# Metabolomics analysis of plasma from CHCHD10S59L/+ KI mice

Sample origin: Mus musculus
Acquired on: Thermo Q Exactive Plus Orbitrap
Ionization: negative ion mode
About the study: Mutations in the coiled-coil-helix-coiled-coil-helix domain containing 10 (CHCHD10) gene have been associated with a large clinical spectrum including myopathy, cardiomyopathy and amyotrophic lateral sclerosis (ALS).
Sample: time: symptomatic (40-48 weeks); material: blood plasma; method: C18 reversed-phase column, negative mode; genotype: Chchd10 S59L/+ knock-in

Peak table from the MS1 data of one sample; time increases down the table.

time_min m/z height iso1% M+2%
1.47 248.054 2.6e5 - -
1.47 370.995 2.0e5 - -
1.47 318.900 1.8e5 - -
1.47 274.973 1.7e5 - -
1.47 314.961 1.6e5 - -
1.48 324.990 4.4e5 12 -
1.48 346.056 1.4e5 - -
1.48 191.087 1.7e5 - -
1.48 369.016 1.9e5 - -
1.48 357.925 1.5e5 - -
1.49 351.057 6.0e5 - -
1.49 155.009 3.3e5 - -
1.50 297.734 3.0e5 - -
1.50 434.860 2.8e5 - -
1.50 295.737 2.3e5 - -
1.51 359.024 2.4e5 - -
1.51 179.936 1.7e5 - -
1.52 389.953 5.6e5 12 -
1.52 118.926 4.8e5 - -
1.52 406.865 1.8e5 - -
1.52 90.932 1.5e5 - -
1.52 190.928 1.4e5 - -
1.53 261.851 3.2e5 - -
1.53 196.811 3.1e5 - -
1.53 168.013 1.5e5 - -
1.53 125.872 2.6e5 - -
1.53 116.034 1.7e5 - -
1.54 305.856 5.9e5 - -
1.54 215.868 3.0e5 - -
1.54 161.849 2.7e5 - -
1.54 204.087 1.8e5 - -
1.54 341.899 1.7e5 - -
1.54 209.833 4.7e5 - -
1.54 115.002 4.3e5 - -
1.54 177.844 2.2e5 - -
1.54 127.869 1.8e5 - -
1.54 156.894 1.5e5 - -
1.55 222.811 3.7e5 - -
1.55 364.998 3.1e5 - -
1.55 228.846 1.5e5 - -
